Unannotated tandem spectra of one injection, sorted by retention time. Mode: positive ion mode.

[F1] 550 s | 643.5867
* 121.0129  6
* 137.0080  11
* 139.0236  8
* 153.0041  16
* 155.0192  29
* 171.0137  100
* 172.0162  15
* 173.0144  6
* 307.2623  12
* 389.2913  4
* 391.3079  54
* 392.3084  14
* 393.3045  7
* 407.3007  5
* 641.4237  75
* 643.5872  39

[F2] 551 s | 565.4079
* 121.1014  3
* 282.2759  3
* 283.2619  38
* 284.2689  10
* 307.2624  3
* 309.2832  4
* 409.2949  5
* 411.3000  3
* 453.3203  2
* 495.3272  5
* 562.4174  5
* 563.3816  13
* 563.5098  3
* 565.4065  100

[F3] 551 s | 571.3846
* 117.0729  2
* 133.0883  3
* 173.1349  2
* 263.2362  2
* 307.2638  4
* 309.2752  5
* 409.2944  4
* 433.2977  2
* 568.3546  6
* 569.3776  4
* 569.4542  6
* 569.5322  16
* 571.3824  100

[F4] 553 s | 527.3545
* 109.1028  3
* 135.1201  3
* 283.2636  2
* 307.2567  2
* 309.2799  3
* 365.2668  2
* 453.3120  3
* 524.3398  3
* 525.3728  6
* 525.4269  5
* 527.3563  100

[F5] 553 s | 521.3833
* 95.0863  5
* 109.1001  6
* 133.0857  5
* 237.2200  6
* 283.2631  71
* 284.2632  11
* 381.3285  19
* 451.3044  12
* 519.3570  12
* 521.3801  100

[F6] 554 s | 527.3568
* 109.1000  2
* 133.0843  2
* 155.1076  1
* 307.2657  2
* 308.2714  2
* 309.2807  3
* 337.2738  2
* 444.3891  2
* 485.3609  2
* 507.4125  2
* 524.3285  3
* 524.6056  3
* 525.3408  4
* 525.4109  3
* 527.3569  100

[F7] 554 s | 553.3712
* 410.2916  3
* 550.4088  6
* 550.6299  68
* 551.3561  3
* 551.4126  3
* 551.4857  4
* 551.6310  44
* 553.3720  100

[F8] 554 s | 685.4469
* 133.0820  2
* 171.0113  2
* 307.2651  10
* 310.2866  2
* 311.2937  3
* 353.2851  7
* 369.2872  2
* 391.3127  2
* 409.2870  2
* 639.4431  2
* 641.4648  2
* 643.5959  2
* 682.4942  6
* 683.4507  10
* 685.4527  100

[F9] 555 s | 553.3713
* 410.2945  3
* 550.4147  5
* 550.6298  78
* 551.3963  4
* 551.6325  36
* 553.3716  100

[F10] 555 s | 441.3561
* 309.2799  4
* 439.3036  30
* 441.3552  100

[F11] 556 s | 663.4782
* 89.0600  3
* 123.1199  3
* 147.1199  2
* 153.0032  3
* 155.0193  9
* 171.0141  15
* 283.2651  2
* 307.2585  4
* 309.2754  11
* 311.2955  4
* 321.2398  3
* 391.3046  13
* 392.3138  2
* 409.1845  2
* 463.3060  6
* 477.3133  2
* 497.3507  10
* 498.3431  3
* 643.5885  7
* 660.4788  12
* 661.4321  29
* 663.4824  100

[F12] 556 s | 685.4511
* 133.0861  5
* 155.0199  3
* 171.0140  3
* 263.2376  3
* 279.2355  2
* 307.2623  12
* 308.2668  3
* 309.2802  3
* 310.2867  3
* 323.2553  2
* 331.3044  2
* 353.2859  6
* 354.2869  2
* 389.2327  2
* 391.3130  2
* 523.4451  2
* 541.3813  3
* 542.3813  3
* 682.4102  2
* 682.4900  7
* 683.4471  12
* 685.4525  100

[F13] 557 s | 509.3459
* 137.1297  2
* 307.2632  4
* 308.2598  2
* 365.2665  2
* 506.3932  2
* 507.3572  3
* 507.4180  3
* 509.3446  100

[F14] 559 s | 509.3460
* 81.0717  1
* 149.1304  1
* 307.2625  5
* 366.2721  2
* 506.3879  3
* 507.3366  2
* 507.3700  3
* 509.3444  100

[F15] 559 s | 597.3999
* 109.0999  2
* 133.0842  2
* 153.0557  1
* 245.2274  2
* 263.2387  2
* 307.2613  6
* 309.2780  2
* 310.2820  2
* 311.2943  2
* 319.2270  1
* 345.2842  3
* 359.2903  1
* 453.3172  3
* 454.3195  5
* 461.2781  1
* 594.4362  6
* 595.4041  3
* 595.4695  3
* 597.3984  100

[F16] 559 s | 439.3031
* 123.1220  6
* 437.3496  6
* 437.3959  14
* 439.3043  100

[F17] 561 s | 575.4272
* 109.1025  4
* 123.1151  3
* 137.0621  2
* 221.1163  5
* 245.1497  3
* 279.2306  3
* 307.2619  6
* 309.2792  9
* 311.2963  6
* 409.2935  27
* 410.2940  6
* 447.3072  2
* 527.3695  2
* 572.3713  3
* 572.4272  9
* 572.5339  3
* 573.3790  19
* 575.4301  100

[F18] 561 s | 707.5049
* 153.1297  4
* 295.2222  4
* 307.2614  11
* 308.2645  4
* 311.2949  4
* 321.2410  6
* 507.3303  14
* 508.3359  7
* 541.3690  11
* 704.5079  25
* 705.4564  76
* 707.5083  100

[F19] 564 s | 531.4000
* 137.1326  5
* 307.2630  5
* 309.2780  5
* 365.2684  20
* 366.2674  6
* 368.2888  5
* 528.4127  8
* 529.3926  10
* 531.4033  100

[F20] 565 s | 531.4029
* 135.1160  4
* 219.2113  3
* 307.2653  5
* 311.2997  3
* 365.2679  21
* 366.2654  3
* 528.3945  12
* 529.3453  3
* 529.3878  11
* 531.4039  100

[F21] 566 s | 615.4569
* 149.1310  3
* 167.1423  6
* 307.2623  7
* 315.1961  16
* 316.1980  8
* 317.2095  10
* 333.2019  4
* 335.2190  23
* 336.2227  4
* 337.2334  11
* 419.2764  12
* 453.3185  19
* 475.3123  3
* 613.3963  14
* 613.4435  72
* 615.4542  100

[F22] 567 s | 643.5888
* 133.0827  4
* 137.0091  12
* 153.0037  23
* 153.1283  5
* 155.0195  35
* 156.0196  5
* 167.1433  5
* 171.0143  100
* 172.0141  14
* 173.0123  11
* 189.0204  5
* 283.2640  7
* 307.2650  7
* 317.2081  5
* 391.3067  63
* 392.3077  21
* 393.3020  7
* 475.3019  4
* 641.4456  22
* 643.5868  38

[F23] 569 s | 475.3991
* 137.0104  11
* 153.0030  21
* 155.0199  29
* 171.0132  100
* 172.0126  19
* 173.0133  12
* 189.0238  6
* 213.0069  5
* 223.1193  14
* 239.1150  13
* 311.2963  17
* 391.3105  12
* 473.3604  27
* 475.3978  10

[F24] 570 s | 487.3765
* 155.0188  3
* 171.0141  3
* 319.2223  5
* 321.2394  34
* 322.2436  6
* 484.3713  9
* 485.3665  7
* 487.3777  100

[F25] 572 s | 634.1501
* 223.0644  6
* 225.0452  5
* 225.0595  6
* 227.0425  5
* 285.0074  4
* 286.0114  4
* 287.0085  6
* 299.0625  5
* 300.0627  6
* 301.0594  9
* 302.0600  3
* 307.2628  5
* 311.2947  6
* 355.0712  4
* 356.0685  8
* 357.0707  14
* 358.0676  12
* 359.0644  4
* 361.0257  5
* 374.0962  3
* 631.4454  8
* 634.1512  100

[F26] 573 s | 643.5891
* 121.0151  6
* 137.0074  10
* 153.0034  19
* 155.0186  24
* 171.0140  100
* 172.0150  12
* 173.0094  4
* 189.0265  4
* 307.2643  5
* 391.3072  58
* 392.3108  17
* 393.3134  5
* 407.3008  4
* 641.4367  17
* 643.5882  36

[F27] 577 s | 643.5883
* 121.0149  4
* 137.0072  9
* 153.0039  22
* 154.0045  4
* 155.0190  34
* 156.0196  5
* 156.9963  6
* 171.0132  100
* 172.0159  12
* 173.0117  10
* 189.0235  7
* 307.2676  5
* 312.3277  4
* 391.3072  53
* 392.3087  14
* 393.3085  5
* 407.3045  6
* 469.3607  4
* 571.3943  5
* 640.4081  6
* 641.4307  15
* 643.5883  25

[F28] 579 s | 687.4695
* 89.0625  1
* 109.1024  2
* 133.0879  1
* 195.1228  2
* 263.2393  2
* 283.2589  2
* 307.2636  6
* 308.2700  2
* 309.2697  2
* 311.2943  2
* 312.3004  2
* 321.2424  2
* 335.2206  2
* 360.3245  1
* 389.2253  3
* 409.2896  3
* 411.2393  1
* 684.4399  4
* 685.4351  6
* 685.4743  6
* 685.9473  3
* 687.4674  100

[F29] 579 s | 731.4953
* 133.0868  1
* 135.1147  1
* 177.1124  2
* 184.0731  1
* 245.2289  2
* 263.2373  2
* 307.2624  9
* 308.2685  2
* 311.2930  2
* 312.2987  3
* 335.2105  2
* 338.3452  2
* 419.2736  2
* 433.2571  3
* 434.2636  2
* 453.3205  2
* 728.5027  8
* 728.9976  7
* 729.4527  4
* 729.4940  9
* 729.9952  2
* 731.4960  100

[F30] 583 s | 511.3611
* 105.0717  1
* 254.2484  2
* 508.5580  2
* 509.3858  1
* 509.5651  2
* 511.3617  100

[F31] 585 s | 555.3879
* 109.1046  1
* 135.1188  1
* 225.0415  1
* 307.2588  1
* 509.3783  1
* 551.6320  2
* 552.3727  1
* 552.6360  6
* 553.2849  1
* 553.3831  7
* 553.6413  1
* 553.8793  4
* 555.3873  100

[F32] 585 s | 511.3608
* 89.0591  1
* 135.1164  1
* 282.2811  1
* 283.2597  1
* 508.5490  3
* 509.3500  1
* 509.5454  1
* 509.6039  1
* 511.3609  100

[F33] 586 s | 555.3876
* 225.0429  1
* 264.2666  1
* 283.2658  1
* 307.2612  1
* 311.2897  1
* 312.2985  1
* 355.0755  1
* 551.6332  1
* 552.3580  1
* 552.6327  6
* 553.3834  6
* 553.6431  1
* 553.8817  4
* 555.3865  100

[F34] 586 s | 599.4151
* 137.1342  1
* 197.0118  2
* 213.0054  1
* 229.0047  2
* 232.9944  1
* 245.2266  1
* 247.0148  1
* 283.1767  1
* 283.2629  2
* 307.2632  4
* 308.2697  1
* 321.2375  3
* 597.4369  2
* 599.4142  100

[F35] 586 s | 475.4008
* 121.0142  7
* 137.0075  21
* 153.0047  31
* 154.0022  8
* 155.0170  25
* 156.0219  6
* 156.9999  6
* 171.0127  100
* 172.0135  17
* 173.0135  11
* 223.1155  10
* 239.1127  8
* 305.1273  7
* 361.1935  10
* 391.3038  19
* 392.3101  8
* 433.2987  7
* 473.3589  5
* 475.4002  13

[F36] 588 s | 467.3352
* 95.0873  3
* 153.0061  4
* 171.0142  7
* 239.1156  3
* 465.3609  4
* 467.3346  100

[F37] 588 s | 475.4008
* 121.0145  5
* 137.0069  14
* 153.0028  18
* 154.0061  4
* 155.0185  36
* 171.0145  100
* 172.0142  13
* 173.0117  7
* 189.0241  5
* 223.1202  13
* 229.0036  4
* 239.1147  16
* 391.3044  9
* 392.3120  7
* 473.3634  6
* 475.4010  14

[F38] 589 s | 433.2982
* 167.0697  9
* 180.9820  8
* 182.9988  9
* 194.9983  19
* 196.9785  10
* 197.0116  75
* 198.9909  44
* 210.9898  11
* 213.0063  100
* 214.0053  23
* 214.9864  37
* 216.9997  33
* 229.0010  82
* 231.0173  26
* 232.9966  45
* 247.0126  82
* 248.0126  16
* 249.0022  16
* 267.0901  36
* 281.1075  11
* 283.0894  9
* 433.2993  28

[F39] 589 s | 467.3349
* 171.0152  6
* 465.3551  5
* 467.3353  100

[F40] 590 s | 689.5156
* 153.1257  3
* 263.2359  5
* 283.2693  3
* 307.2638  11
* 321.2444  4
* 335.2175  10
* 336.2193  3
* 337.2332  6
* 389.2288  6
* 409.2942  4
* 435.2097  4
* 547.4090  6
* 641.4755  4
* 642.4709  3
* 643.4948  3
* 685.9211  3
* 685.9595  4
* 686.4551  16
* 686.9561  11
* 687.4775  56
* 687.9462  4
* 689.5175  100

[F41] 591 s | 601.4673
* 89.0609  1
* 197.0088  1
* 213.0060  4
* 229.0015  3
* 232.9988  2
* 247.0073  3
* 283.2634  1
* 307.2621  4
* 321.2422  4
* 322.2474  2
* 437.2885  2
* 541.3673  1
* 598.3948  6
* 598.9016  5
* 599.4056  4
* 601.4676  100

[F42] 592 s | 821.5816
* 133.0862  3
* 263.2404  2
* 307.2636  10
* 308.2673  4
* 337.2333  2
* 463.3041  2
* 507.3311  5
* 508.3319  3
* 523.3245  2
* 541.3665  2
* 549.4882  2
* 705.4515  2
* 775.5686  2
* 817.5318  4
* 818.5431  13
* 819.0224  3
* 819.5602  35
* 821.5820  100

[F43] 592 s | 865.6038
* 95.0826  1
* 133.0874  2
* 263.2367  1
* 277.2183  1
* 279.2275  1
* 283.2598  1
* 307.2624  9
* 308.2636  2
* 321.2480  1
* 507.3322  1
* 551.3555  4
* 552.3597  1
* 567.3531  1
* 861.5687  6
* 862.5726  14
* 863.0606  1
* 863.5870  21
* 865.6057  100

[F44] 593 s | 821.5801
* 109.1029  1
* 133.0974  1
* 161.1305  1
* 263.2384  2
* 295.2210  1
* 307.2635  8
* 308.2631  2
* 453.3207  1
* 463.3065  1
* 507.3312  9
* 508.3315  2
* 521.3107  1
* 523.3168  1
* 549.4872  2
* 775.5654  1
* 817.5429  3
* 818.0167  1
* 818.5434  13
* 819.0323  2
* 819.5591  21
* 821.5797  100

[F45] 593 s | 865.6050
* 95.0855  1
* 133.0854  2
* 217.1045  1
* 239.1440  1
* 245.2293  1
* 263.2386  1
* 277.2175  1
* 283.2635  1
* 295.2288  1
* 299.1108  1
* 307.2643  9
* 308.2649  2
* 309.2784  1
* 551.3578  4
* 552.3611  3
* 861.5669  6
* 862.5723  11
* 863.0635  1
* 863.5836  15
* 865.6062  100

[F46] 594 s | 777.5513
* 133.0852  2
* 149.1311  2
* 263.2265  2
* 307.2657  10
* 308.2701  2
* 337.2349  2
* 463.3054  8
* 464.3183  2
* 479.2963  1
* 497.3368  2
* 661.4354  2
* 731.5494  2
* 773.5189  2
* 773.9857  2
* 774.5190  12
* 775.0055  5
* 775.5338  36
* 777.5551  100

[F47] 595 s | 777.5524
* 95.0832  1
* 133.0880  2
* 184.0776  1
* 245.2213  2
* 277.2203  2
* 279.2299  2
* 307.2622  9
* 308.2681  3
* 321.2416  1
* 337.2379  1
* 425.2869  1
* 463.3013  9
* 464.3070  4
* 479.2950  2
* 497.3487  1
* 665.4177  1
* 731.5375  1
* 773.5268  2
* 774.5150  13
* 775.0041  5
* 775.5346  24
* 777.5593  100

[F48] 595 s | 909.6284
* 109.1029  1
* 133.0858  1
* 277.2175  2
* 281.2480  1
* 283.2639  1
* 290.2531  1
* 293.2074  1
* 307.2642  11
* 308.2657  4
* 309.2643  1
* 321.2472  1
* 322.2539  1
* 323.2584  1
* 595.3821  4
* 596.3892  2
* 905.5989  10
* 906.6020  16
* 906.7088  1
* 907.1066  2
* 907.6110  19
* 908.1059  2
* 909.6339  100

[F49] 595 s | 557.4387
* 307.2675  10
* 554.3798  11
* 554.8851  8
* 555.4232  11
* 557.4402  100

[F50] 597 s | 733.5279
* 133.0855  2
* 245.2262  1
* 263.2363  1
* 307.2617  10
* 319.2244  1
* 333.2030  2
* 335.2234  1
* 337.2342  8
* 419.2782  4
* 420.2833  1
* 435.2727  2
* 435.3044  2
* 453.3223  6
* 454.3271  2
* 729.9473  2
* 730.4896  13
* 730.5887  2
* 730.9848  5
* 731.4993  20
* 731.6216  2
* 731.9726  1
* 733.5284  100

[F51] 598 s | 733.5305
* 109.1021  1
* 133.0870  1
* 295.2245  2
* 307.2632  9
* 308.2654  2
* 333.2021  1
* 335.2266  1
* 337.2348  8
* 419.2755  6
* 420.2740  1
* 435.2962  2
* 436.2766  1
* 453.3224  6
* 454.3192  1
* 621.3986  2
* 687.5235  1
* 688.5186  1
* 729.4908  1
* 730.4921  18
* 730.9853  5
* 731.5072  20
* 733.5371  100

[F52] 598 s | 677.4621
* 151.1473  7
* 173.1290  6
* 239.1543  5
* 257.2251  5
* 263.2331  11
* 264.2371  6
* 264.2684  7
* 307.2630  52
* 308.2776  7
* 321.2453  5
* 399.2454  6
* 421.2207  9
* 451.2904  6
* 489.3571  7
* 505.3545  7
* 535.3647  7
* 674.4473  11
* 674.4982  11
* 675.3961  8
* 675.4532  30
* 675.5642  7
* 677.4590  100

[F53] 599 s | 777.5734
* 133.0851  1
* 139.1110  1
* 245.2286  1
* 264.2458  1
* 307.2630  6
* 308.2641  1
* 309.2760  1
* 333.2009  1
* 337.2354  2
* 409.2874  1
* 425.2889  1
* 463.3010  7
* 464.3095  4
* 479.3295  1
* 497.3308  1
* 773.5088  2
* 773.9992  1
* 774.5184  13
* 775.0085  4
* 775.5278  13
* 776.0039  1
* 777.5783  100

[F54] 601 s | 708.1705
* 223.0627  5
* 224.0642  3
* 225.0605  5
* 287.0074  4
* 299.0629  6
* 300.0630  6
* 301.0583  6
* 302.0600  4
* 307.2635  6
* 355.0703  8
* 356.0691  9
* 357.0681  15
* 358.0674  10
* 359.0669  3
* 360.0291  4
* 361.0268  7
* 362.0245  4
* 373.0978  5
* 374.0975  3
* 430.0886  3
* 432.0866  4
* 708.1701  100

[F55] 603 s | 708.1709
* 223.0625  7
* 224.0652  6
* 225.0629  6
* 245.2258  6
* 263.2339  6
* 287.0050  5
* 299.0633  9
* 300.0638  9
* 301.0623  8
* 307.2629  30
* 308.2675  6
* 355.0720  11
* 356.0699  9
* 357.0662  12
* 358.0670  11
* 359.0654  5
* 360.0308  6
* 361.0274  8
* 373.0995  5
* 705.4774  11
* 706.4929  11
* 708.1677  100

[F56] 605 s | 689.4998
* 89.0609  9
* 133.0858  11
* 263.2384  6
* 307.2617  40
* 308.2625  16
* 335.2235  12
* 337.2345  100
* 338.2395  18
* 339.2373  7
* 356.0681  8
* 391.2785  9
* 409.2874  36
* 410.3002  17
* 549.3688  11
* 577.3705  8
* 641.4680  9
* 643.4874  23
* 644.4914  17
* 685.9413  13
* 686.4573  67
* 686.9641  39
* 687.4753  97

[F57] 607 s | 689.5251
* 133.0856  2
* 177.1152  1
* 277.2166  1
* 283.2605  1
* 307.2657  6
* 308.2626  1
* 335.2207  3
* 337.2365  7
* 338.2387  2
* 391.2773  2
* 392.2899  1
* 409.2924  9
* 410.2942  2
* 411.3046  1
* 549.3817  2
* 577.3829  1
* 685.9315  4
* 686.4610  13
* 686.9594  9
* 687.4821  17
* 687.9625  2
* 689.5308  100

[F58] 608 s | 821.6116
* 133.0874  1
* 135.1156  1
* 149.1342  1
* 279.2324  1
* 283.2607  1
* 307.2650  6
* 308.2623  1
* 309.2817  1
* 425.2170  1
* 521.3431  1
* 523.3602  2
* 541.3661  2
* 542.3815  1
* 805.5812  1
* 817.5651  1
* 818.0074  1
* 818.5529  3
* 819.0686  1
* 819.4519  1
* 819.5699  15
* 819.8627  1
* 821.6110  100

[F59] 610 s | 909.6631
* 279.2259  1
* 283.2657  1
* 307.2631  8
* 308.2649  2
* 309.2711  2
* 893.6217  2
* 905.6212  1
* 906.6348  2
* 907.6220  26
* 909.6625  100

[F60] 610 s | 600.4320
* 115.1109  15
* 117.0910  8
* 173.1509  17
* 197.0104  12
* 213.0066  21
* 217.0020  8
* 229.0024  16
* 247.0122  19
* 281.1065  10
* 283.2646  9
* 307.2637  27
* 319.2247  25
* 321.2391  57
* 322.2421  15
* 441.2994  8
* 443.3584  8
* 461.3245  28
* 462.3255  14
* 597.3970  35
* 597.8828  14
* 598.4060  100
* 598.9093  84

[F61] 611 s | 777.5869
* 195.1240  1
* 263.2301  1
* 277.2161  1
* 295.2297  1
* 307.2641  3
* 308.2686  1
* 441.3017  1
* 477.3232  1
* 479.2789  1
* 479.3364  5
* 480.3432  1
* 497.3435  6
* 498.3510  2
* 499.3564  1
* 759.5256  1
* 761.5529  1
* 773.5147  1
* 774.4797  1
* 774.5388  2
* 775.0043  1
* 775.5702  12
* 777.5863  100

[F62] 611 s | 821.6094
* 133.0846  1
* 239.1497  1
* 279.2303  1
* 307.2623  5
* 308.2683  1
* 309.2838  1
* 479.3320  1
* 521.3143  1
* 523.3636  2
* 524.3755  1
* 541.3779  2
* 542.3666  1
* 805.5783  1
* 817.5900  1
* 818.5836  2
* 819.0334  1
* 819.5827  14
* 821.6124  100

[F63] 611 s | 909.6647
* 133.0866  3
* 263.2365  1
* 307.2638  9
* 308.2662  4
* 441.2928  2
* 493.3477  2
* 609.3669  1
* 611.4055  2
* 893.6292  2
* 905.6063  1
* 906.6166  2
* 907.6208  27
* 909.6647  100

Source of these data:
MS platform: maXis
Preparation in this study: Standard ethanol extraction; C18 reversed-phase UHPLC, Bruker maXis Impact QTOF, positive polarity LC-MS/MS.
Run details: material: standard mix; run type: standard; method: C18 RP-UHPLC, positive polarity, maXis Impact
Dataset: GFOP - Food - Plate18 fermentedLQ
Accession: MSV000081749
